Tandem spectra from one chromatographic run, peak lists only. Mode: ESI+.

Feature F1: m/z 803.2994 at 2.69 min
[152.060,14]
[249.093,43]
[266.128,14]
[289.688,16]
[337.095,15]
[394.680,14]
[428.155,100]
[429.158,40]
[430.159,14]
[477.237,14]
[526.931,14]
[599.638,15]
[607.222,39]
[608.214,24]
[609.211,21]
[786.275,61]
[787.329,18]
[803.300,27]

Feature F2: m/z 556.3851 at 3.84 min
[82.052,20]
[124.104,21]
[133.090,15]
[152.077,16]
[154.116,24]
[171.093,17]
[231.167,17]
[272.161,20]
[306.180,14]
[319.012,15]
[338.173,14]
[338.233,21]
[356.919,14]
[484.345,14]
[503.357,21]
[520.362,17]
[538.370,33]
[556.385,100]

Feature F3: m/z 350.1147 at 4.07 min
[62.940,14]
[106.053,45]
[107.057,14]
[114.027,30]
[147.083,13]
[160.034,100]
[164.064,20]
[180.053,14]
[187.045,14]
[201.062,17]
[211.070,13]
[213.062,17]
[213.126,15]
[217.062,13]
[261.094,13]
[263.039,14]
[284.698,13]
[333.086,24]

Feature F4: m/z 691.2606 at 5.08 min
[95.052,15]
[123.033,10]
[179.131,11]
[225.836,12]
[255.158,11]
[279.146,11]
[317.997,13]
[353.091,12]
[365.198,12]
[402.235,14]
[448.109,13]
[500.228,14]
[577.503,11]
[614.748,13]
[617.803,12]
[660.237,12]
[674.255,11]
[691.256,100]

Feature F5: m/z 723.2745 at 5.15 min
[179.097,10]
[186.138,8]
[205.981,10]
[208.011,9]
[208.149,10]
[292.985,8]
[301.927,8]
[337.102,25]
[337.157,14]
[377.216,8]
[409.161,100]
[409.227,8]
[410.160,14]
[411.164,12]
[411.203,10]
[515.770,9]
[522.046,10]
[680.065,8]

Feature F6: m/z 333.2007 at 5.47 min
[84.963,15]
[91.038,14]
[98.050,13]
[100.978,13]
[105.026,33]
[105.062,17]
[106.028,15]
[107.042,17]
[107.072,14]
[128.051,13]
[129.059,13]
[135.103,14]
[141.061,17]
[146.104,13]
[149.048,100]
[150.049,44]
[217.118,15]
[250.128,15]

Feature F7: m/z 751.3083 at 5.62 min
[96.908,10]
[211.079,9]
[221.069,11]
[241.122,9]
[310.814,14]
[337.100,13]
[345.106,9]
[359.221,9]
[380.785,10]
[417.260,9]
[437.192,100]
[438.195,50]
[439.210,16]
[470.888,10]
[510.992,11]
[533.247,9]
[553.122,10]
[601.455,10]

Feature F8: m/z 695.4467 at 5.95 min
[169.076,2]
[195.109,2]
[199.126,2]
[324.983,2]
[332.153,2]
[337.104,4]
[341.208,2]
[343.185,3]
[357.204,3]
[359.170,3]
[359.217,100]
[360.221,16]
[361.231,14]
[375.186,2]
[393.188,3]
[394.194,3]
[491.094,2]
[585.167,2]

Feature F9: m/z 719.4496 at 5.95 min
[85.014,7]
[203.132,7]
[239.058,7]
[267.199,7]
[299.156,7]
[324.016,9]
[345.213,7]
[359.218,77]
[359.267,8]
[360.221,23]
[361.233,8]
[379.178,7]
[381.201,26]
[382.201,18]
[383.217,100]
[384.217,51]
[389.224,7]
[401.233,9]

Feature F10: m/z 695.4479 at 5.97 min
[47.923,4]
[173.061,4]
[201.117,4]
[281.121,4]
[307.740,5]
[335.220,4]
[337.104,8]
[357.200,8]
[359.216,100]
[359.417,4]
[360.221,35]
[360.268,7]
[361.229,14]
[362.230,6]
[383.225,5]
[384.220,6]
[389.221,7]
[498.318,4]

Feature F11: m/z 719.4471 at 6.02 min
[106.067,6]
[131.033,6]
[146.034,6]
[205.080,8]
[235.021,7]
[253.228,7]
[343.185,14]
[359.217,44]
[359.261,7]
[360.218,22]
[381.104,7]
[381.200,49]
[382.200,19]
[383.218,100]
[384.219,28]
[385.198,8]
[385.233,8]
[387.230,7]

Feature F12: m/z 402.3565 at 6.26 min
[83.071,13]
[86.014,16]
[91.036,12]
[91.061,16]
[118.136,12]
[129.057,13]
[135.030,14]
[149.089,15]
[179.076,13]
[207.135,14]
[283.259,100]
[284.262,27]
[297.299,23]
[357.167,13]
[364.189,13]
[379.866,14]
[387.208,14]
[402.355,12]

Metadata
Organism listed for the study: Porites
Mass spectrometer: maXis
Method: maXis QTOF
Data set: Coral Interface Metabolomics
Tags: Coral
